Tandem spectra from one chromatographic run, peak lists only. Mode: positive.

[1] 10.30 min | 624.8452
623.0327:30 622.0253:100 621.8609:6 540.0110:25 516.2057:6 477.9770:10 393.9772:6 269.9368:7 227.9610:9 226.9486:66 218.9216:10 216.9234:57 200.9498:12 158.9589:31

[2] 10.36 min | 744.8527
472.8804:8 430.9203:6 338.9275:7 336.9247:24 316.9809:5 270.9762:31 256.9540:6 226.9506:34 216.9238:16 201.9635:7 200.9509:100 193.1184:5 158.9630:11 135.0008:26

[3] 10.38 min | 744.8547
474.9309:5 362.9270:4 336.9267:20 270.9802:38 269.9753:5 268.9396:6 243.9350:6 226.9488:24 226.9057:5 216.9158:7 200.9503:100 158.9656:13 135.0021:18 132.9874:5

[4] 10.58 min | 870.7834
868.6826:5 460.8741:7 430.8952:10 396.1236:6 362.9310:20 336.9250:11 270.9775:12 268.9613:7 227.9474:7 226.9512:100 200.9511:13 176.0533:5 158.9653:15 135.0019:20

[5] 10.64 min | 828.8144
430.9189:7 430.8774:10 420.8777:19 362.9280:7 352.8960:18 336.9183:8 294.9271:9 284.9453:6 226.9464:100 226.9158:15 218.9158:14 216.9190:37 158.9631:23 135.0027:7

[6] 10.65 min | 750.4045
750.4054:6 712.3875:16 711.3833:63 710.3793:36 710.2832:7 709.3790:100 709.1058:5 617.5822:6 430.9216:5 270.9783:19 226.9520:28 158.9642:14 135.0271:5 135.0037:9

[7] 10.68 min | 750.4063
712.3773:21 711.3773:56 710.3782:50 710.3209:11 709.3783:100 695.3456:8 616.5487:9 270.9837:29 243.9518:6 226.9531:28 216.9184:17 200.8997:6 158.9646:8 135.0031:9

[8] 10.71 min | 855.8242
721.5708:14 379.8989:9 362.9234:16 315.0146:9 312.0360:11 310.9047:8 270.9776:13 244.9663:9 243.9483:19 226.9488:100 216.9224:10 200.9541:8 158.9588:13 135.0037:23

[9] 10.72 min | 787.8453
430.9167:7 379.8965:8 362.9280:24 312.0378:16 270.9768:12 244.9854:12 243.9437:13 227.9574:8 226.9526:100 200.9521:18 184.0759:14 175.9455:7 175.0284:7 158.9603:10

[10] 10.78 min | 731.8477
728.5142:5 728.4382:7 459.0356:5 392.8889:5 362.9236:5 326.2141:6 324.8972:12 256.9127:8 236.9648:5 226.9500:100 200.9544:9 158.9672:28 135.0042:5 132.9849:8

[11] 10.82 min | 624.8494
623.0318:15 622.9516:7 622.0274:100 558.0126:7 540.0001:20 393.9319:6 331.9599:6 318.9867:6 226.9496:41 218.9152:12 216.9146:17 200.9547:11 158.9614:22 135.0002:16

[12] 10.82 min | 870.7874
461.1807:7 430.8954:15 396.9199:6 362.9215:19 336.9315:5 336.8699:5 294.9258:13 270.9712:10 255.9724:5 227.9571:9 226.9502:100 200.9530:9 158.9619:29 135.0005:5

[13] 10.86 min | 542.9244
540.5651:17 346.1786:5 311.2977:5 310.9543:5 270.9798:15 267.0845:5 200.9494:44 158.9613:7 135.0020:100 132.9798:5

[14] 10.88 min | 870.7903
464.9228:5 430.9129:13 392.8728:5 380.9537:5 363.9336:5 362.9249:43 362.8911:8 294.9398:10 270.9767:12 226.9512:100 226.9046:6 226.8858:5 200.9455:8 158.9632:20

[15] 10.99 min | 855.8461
852.6825:8 851.6277:9 447.9148:7 430.9030:8 362.9270:17 362.9041:9 312.0457:8 312.0191:9 311.0030:7 243.9452:14 226.9497:100 226.9132:10 162.0442:8 158.9628:11

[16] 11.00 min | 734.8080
495.3126:3 430.9078:6 430.8833:4 393.0550:4 362.9292:16 326.9603:4 324.8648:3 294.9463:6 270.9732:9 269.9842:3 226.9494:100 184.0648:5 158.9609:20

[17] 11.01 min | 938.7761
498.9163:10 498.8785:7 430.9046:21 404.9292:7 362.9251:27 362.9059:29 362.8634:6 294.9334:15 270.9753:8 270.9560:7 226.9509:100 226.8932:7 200.9550:13 158.9622:19

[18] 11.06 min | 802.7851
498.9021:6 465.1921:8 430.9030:6 362.9235:18 294.9323:8 270.9811:16 255.9530:6 228.9296:6 227.9564:12 226.9489:100 226.9061:7 176.0253:5 158.9654:17 158.9298:6

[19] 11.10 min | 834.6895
498.8976:3 494.2885:5 430.9159:13 362.9281:29 294.9413:14 270.9790:7 226.9521:100 226.8922:3 226.8490:3 203.0600:3 200.9506:4 160.0331:3 158.9651:25 158.9262:3

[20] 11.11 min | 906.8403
634.9263:2 634.8716:3 566.9052:5 498.8880:9 430.9178:30 430.8696:5 363.9281:3 362.9232:43 294.9386:12 294.8777:2 227.9593:2 226.9522:100 158.9656:17 158.9384:2

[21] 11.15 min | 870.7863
498.8949:9 488.8744:6 431.9246:6 430.9142:22 362.9100:19 294.9276:11 294.8936:6 270.9792:13 256.9610:15 230.1536:6 226.9509:100 216.9279:6 200.9526:6 158.9627:30

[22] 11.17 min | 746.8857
404.9089:9 340.9543:9 336.9281:22 271.9774:8 270.9791:64 269.9950:9 268.9382:12 226.9513:28 201.9538:8 200.9512:100 162.0522:8 158.9592:10 135.0020:60 132.9882:8

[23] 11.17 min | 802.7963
494.2831:6 430.9163:9 362.9260:18 352.8871:4 301.2070:4 294.9313:10 270.9543:5 255.9739:5 226.9490:100 216.9213:6 200.9534:7 159.9697:4 158.9595:19 134.9986:7

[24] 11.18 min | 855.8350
430.9135:8 362.9218:17 362.8750:9 312.0397:12 311.0028:9 294.9439:13 270.9819:16 243.9383:24 227.9599:10 227.9332:9 226.9496:100 226.9108:16 200.9530:10 158.9635:18

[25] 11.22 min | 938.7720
770.8589:5 702.8494:6 676.8341:5 566.8794:9 498.8931:8 460.8813:5 430.9182:14 395.2254:6 362.9190:34 294.9336:14 270.9745:10 227.9547:9 226.9486:100 158.9600:9

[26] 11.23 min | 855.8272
447.8893:7 430.9129:8 379.9185:12 362.9323:14 312.0343:16 311.9171:8 298.0204:8 270.9735:9 244.9794:7 243.9414:20 227.9486:8 226.9512:100 200.9447:10 158.9658:13

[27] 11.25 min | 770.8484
430.9112:7 362.9260:14 294.9366:6 227.9554:3 226.9494:100 158.9622:14

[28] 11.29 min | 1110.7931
702.8552:18 634.8659:19 566.8924:41 499.9083:9 498.8951:42 472.9017:10 430.9112:100 430.8606:23 363.9255:12 362.9300:62 294.9356:21 270.9731:10 226.9494:99 158.9653:23

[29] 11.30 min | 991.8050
515.8642:9 447.8973:12 430.9095:15 406.9274:6 362.9256:23 336.9223:9 314.9930:8 298.0137:8 294.9142:8 270.9538:9 243.9414:14 226.9525:100 200.9386:9 158.9635:14

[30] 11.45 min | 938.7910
670.6100:9 634.8594:8 498.9080:6 474.9471:6 430.9089:19 380.9558:6 362.9311:31 294.9427:15 270.9767:7 256.9609:8 226.9488:100 200.9486:7 158.9629:25 135.0025:8

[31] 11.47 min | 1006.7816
702.8491:6 670.6086:9 566.8813:5 498.9025:8 430.9133:22 362.9261:35 362.8943:13 294.9354:9 270.9769:9 270.9539:7 226.9514:100 176.0616:6 158.9610:17 135.0681:6

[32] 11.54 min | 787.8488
448.9738:8 447.9073:11 380.9501:11 362.9179:12 311.0162:8 294.9397:8 270.9824:9 244.9339:9 243.9411:32 226.9530:100 200.9514:8 176.0664:17 158.9685:13 135.0044:12

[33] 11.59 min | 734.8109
670.6075:14 670.5697:7 430.9178:12 362.9159:9 353.0726:5 325.2081:5 324.8485:5 294.9402:8 294.9185:6 256.9643:10 255.9714:5 226.9498:100 216.9178:5 158.9637:26

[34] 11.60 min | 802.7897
670.6229:12 670.5721:4 462.8886:4 430.9118:7 362.9272:19 322.9503:4 294.9276:17 270.9688:8 256.9650:17 226.9506:100 200.9516:6 176.0654:6 159.9295:4 158.9636:23

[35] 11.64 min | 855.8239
447.8986:18 430.9038:13 379.8422:7 362.9246:13 312.0316:15 311.9935:9 311.9279:7 294.9381:9 270.9632:7 243.9392:16 226.9480:100 200.9499:9 176.0584:7 158.9584:18

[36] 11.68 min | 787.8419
447.8854:9 430.9137:14 379.9026:9 362.9132:10 312.9589:7 312.0277:14 244.9710:17 243.9402:22 227.9452:8 226.9513:100 200.9518:11 176.0618:30 158.9638:24 134.9989:8

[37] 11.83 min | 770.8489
430.9132:6 362.9254:12 294.9387:10 227.9507:5 226.9496:100 200.9495:2 158.9627:16

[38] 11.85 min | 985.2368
985.2383:100 430.0868:7 361.0234:9 359.0322:13 356.0721:8 355.0708:13 300.0665:10 299.0654:16 294.9389:10 281.0543:7 239.0903:12 226.9489:28 167.0564:11 158.9634:8

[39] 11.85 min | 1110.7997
838.8070:10 702.8778:17 634.8689:13 566.8824:24 498.9014:48 431.9083:15 430.9031:59 430.8316:15 362.9242:58 294.9360:13 270.9774:9 226.9505:100 226.8846:10 158.9661:9

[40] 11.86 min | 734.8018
670.6204:5 486.9681:5 430.9206:10 395.0417:6 362.9308:18 352.8847:7 325.2090:14 294.9343:12 258.9695:6 256.9675:12 226.9514:100 158.9668:18 135.0000:9 120.9859:6

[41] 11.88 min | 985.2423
985.2401:100 431.0805:11 430.9122:11 430.0846:11 360.0244:11 359.0273:13 357.0676:12 356.0726:9 355.0652:9 300.0666:17 299.0606:20 239.0903:25 226.9508:46 167.0535:16

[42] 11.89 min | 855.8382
430.8669:6 379.9127:6 362.9326:7 362.9016:7 312.0454:13 311.0250:9 294.9243:10 270.9746:7 243.9371:15 243.8995:8 227.9542:6 226.9488:100 162.9823:5 158.9665:9

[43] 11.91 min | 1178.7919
906.8475:12 702.8677:25 634.8617:22 566.8906:19 566.8740:18 498.9003:49 498.8360:9 430.9133:68 430.8423:8 362.9292:29 294.9387:21 227.9513:11 226.9528:100 200.9520:8

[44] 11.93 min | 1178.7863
838.8561:13 770.8458:20 702.8671:27 634.8629:25 566.8914:30 498.8954:34 431.9098:8 430.9101:63 362.9133:43 294.9410:14 294.9191:15 270.9793:11 226.9521:100 158.9620:8

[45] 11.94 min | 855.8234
448.9989:9 430.9179:16 379.9195:14 362.9232:15 362.8887:11 315.0024:16 312.0364:12 311.9258:13 294.9420:12 243.9420:22 226.9481:100 175.0344:8 158.9658:28 134.9939:10

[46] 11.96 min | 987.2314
987.2278:100 985.2311:80 985.0665:7 984.9948:6 447.9079:9 430.9269:5 430.1002:4 362.9246:7 357.0761:6 300.0510:4 239.0915:10 226.9521:31 158.9626:9 135.0081:4

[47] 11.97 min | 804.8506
566.8982:6 498.8968:8 464.8951:13 430.9165:23 430.8567:8 362.9254:32 336.9336:10 298.9761:6 294.9376:16 270.9806:14 226.9505:100 159.9643:6 158.9599:19 108.0433:6

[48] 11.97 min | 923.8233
566.8732:9 448.9367:7 447.8973:24 431.9098:7 430.9132:18 379.9122:15 362.9227:15 312.0373:9 270.9733:10 243.9344:13 227.9469:8 226.9503:100 158.9624:18 135.0035:9

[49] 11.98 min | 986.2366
986.2323:100 505.1096:7 498.8963:7 431.0885:8 430.9078:6 417.0308:5 362.9310:9 356.0547:5 299.0620:10 270.9750:11 243.9398:6 241.0982:7 226.9511:44 158.9619:11

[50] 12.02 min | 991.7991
990.2342:15 989.2417:51 988.2372:57 988.1876:24 987.2303:49 515.9037:15 447.8914:16 430.9229:17 430.8922:17 362.9262:20 294.9424:22 226.9500:100 200.9537:12 158.9621:23

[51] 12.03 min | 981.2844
430.0955:20 429.0871:38 360.0250:20 359.0292:27 356.0757:22 355.0697:37 299.0593:27 270.9773:19 240.0968:24 239.0952:87 226.9519:100 225.0443:19 167.0524:27 158.9635:25

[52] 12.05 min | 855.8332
447.9063:10 447.8827:8 430.9234:12 379.9122:15 362.9283:18 312.0452:12 311.9428:6 294.9424:14 243.9376:22 228.9606:6 227.9604:9 226.9516:100 158.9652:25 135.0053:6

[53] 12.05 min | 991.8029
990.2407:38 989.2267:52 988.2321:65 987.2329:29 515.8827:13 498.9061:12 447.8917:20 430.9091:25 362.9216:20 312.0346:21 243.9377:16 226.9512:100 200.9539:14 158.9658:28

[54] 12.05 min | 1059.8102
989.2198:9 515.8860:12 498.9052:17 447.9067:16 430.9066:10 379.8925:9 378.9080:10 362.9261:20 312.0404:13 294.9427:13 270.9820:8 243.9459:12 226.9509:100 158.9681:9

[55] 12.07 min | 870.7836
498.9053:8 464.9057:5 430.9190:23 404.8922:6 392.8844:6 362.9224:36 294.9480:12 270.9657:8 270.0027:6 243.9373:5 227.9469:10 226.9484:100 200.9511:16 158.9619:25

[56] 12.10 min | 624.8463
623.0240:13 622.0315:100 621.9510:19 540.0021:23 455.9899:7 415.9529:7 352.9001:5 226.9491:39 218.9168:5 216.9189:27 200.9510:24 200.9240:6 158.9630:30 134.9967:7

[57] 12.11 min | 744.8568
404.9221:13 362.9065:5 336.9235:32 314.9267:7 294.9437:5 274.9515:5 270.9758:22 227.9506:8 226.9539:32 216.9260:8 200.9535:100 200.9041:6 158.9651:7 135.0030:7

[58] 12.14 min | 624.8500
623.0297:30 622.0316:100 621.9153:8 541.0226:7 539.9980:19 539.9661:11 477.9866:6 475.9892:7 351.9669:6 226.9516:27 218.9241:11 216.9214:15 200.9490:24 158.9673:23

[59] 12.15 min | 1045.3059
702.8617:5 634.8719:7 566.8890:8 498.8923:9 498.8305:5 430.9102:33 362.9277:28 336.9334:8 294.9380:9 243.9401:6 227.9554:5 226.9491:100 200.9431:9 158.9655:15

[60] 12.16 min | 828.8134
826.4968:7 420.8849:13 404.9046:8 362.9183:15 352.8900:11 336.9123:9 336.0680:6 285.9273:8 226.9488:100 218.9227:15 216.9183:41 200.9509:27 184.0691:7 158.9654:19

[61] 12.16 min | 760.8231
420.8832:11 354.8898:8 352.8973:11 336.9274:12 294.9406:19 270.9738:8 226.9495:100 218.9187:10 216.9238:39 200.9495:31 185.0771:8 184.0697:38 184.0394:8 158.9611:19

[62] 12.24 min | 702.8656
430.9127:5 362.9249:11 294.9400:3 227.9536:4 226.9510:100 184.0735:3 158.9637:22

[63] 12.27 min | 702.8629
430.9124:5 362.9267:10 294.9342:4 227.9548:3 226.9505:100 184.0734:11 158.9635:23

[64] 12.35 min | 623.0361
623.0286:87 558.0167:33 541.0139:19 540.0090:100 477.9895:40 475.9984:27 457.9659:9 455.9892:27 415.9736:14 413.9749:17 393.9634:33 373.9615:9 331.9514:12 329.9552:11

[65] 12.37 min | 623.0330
623.0281:96 558.0237:38 541.0076:20 540.0066:100 477.9890:50 475.9923:50 455.9899:27 415.9727:17 413.9794:22 393.9709:33 352.9469:11 351.9539:11 331.9507:14 289.9462:9

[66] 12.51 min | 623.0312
623.0306:100 558.0161:32 541.0117:13 540.0049:82 477.9862:39 475.9923:17 455.9887:19 415.9728:13 413.9766:14 393.9750:23 351.9615:8 331.9555:10 291.9414:7 289.9410:8

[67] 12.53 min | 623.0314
623.0336:96 558.0185:37 541.0110:12 540.0063:100 478.9836:7 477.9895:39 475.9937:29 455.9840:22 415.9712:19 413.9776:17 393.9704:30 373.9627:7 351.9615:12 331.9549:17

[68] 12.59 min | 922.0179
922.0063:100 806.7665:5 801.5731:6 621.9943:5 302.1368:9 301.1332:12

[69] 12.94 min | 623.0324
623.0325:84 558.0178:33 541.0099:9 540.0051:100 477.9902:40 475.9916:23 457.9818:7 455.9892:21 415.9724:16 413.9738:13 393.9666:24 351.9610:7 331.9518:9 289.9424:7

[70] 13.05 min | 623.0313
623.0323:90 558.0182:36 541.0052:10 540.0062:100 477.9884:42 475.9918:24 457.9813:8 455.9890:19 415.9704:13 413.9756:17 393.9696:24 351.9600:9 331.9529:14 289.9447:8

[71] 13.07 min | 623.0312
623.0326:91 558.0173:31 541.0123:12 540.0049:100 477.9885:38 475.9952:20 457.9785:8 455.9887:21 415.9706:15 413.9766:18 393.9706:23 351.9622:8 331.9521:14 289.9468:9

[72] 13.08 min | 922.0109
922.0067:100 789.9858:5 677.9701:4 622.0362:4 301.1123:5 275.8857:3

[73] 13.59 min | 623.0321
623.0329:83 558.0188:37 541.0121:10 540.0063:100 477.9893:37 475.9954:25 457.9870:8 455.9879:19 415.9708:14 413.9785:16 393.9699:25 351.9604:9 331.9533:15 289.9392:7

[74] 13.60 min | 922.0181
922.0119:100 791.0125:3 789.9406:3 677.9756:3 669.2157:3 563.9357:3 301.1415:3 217.9105:3

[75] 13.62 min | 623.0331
623.0325:87 558.0172:36 541.0114:12 540.0060:100 477.9900:41 475.9953:26 457.9819:7 455.9871:22 415.9716:16 413.9773:16 393.9690:22 351.9603:8 331.9536:13 289.9414:8

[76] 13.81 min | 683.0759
623.9871:5 623.0182:14 622.0218:100 621.9226:18 602.0289:5 540.9994:5 540.0216:11 477.9735:11 377.2708:6 371.9446:5 358.7809:5 298.1135:6 237.9030:6

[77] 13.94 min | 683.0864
623.0361:12 622.0255:100 621.8937:11 540.0073:12 455.9634:5 361.9310:5

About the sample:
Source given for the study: animalia
Instrument: maXis
Preparation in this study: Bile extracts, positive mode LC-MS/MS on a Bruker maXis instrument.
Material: bile
Method: positive mode LC-MS/MS, maXis
Dataset: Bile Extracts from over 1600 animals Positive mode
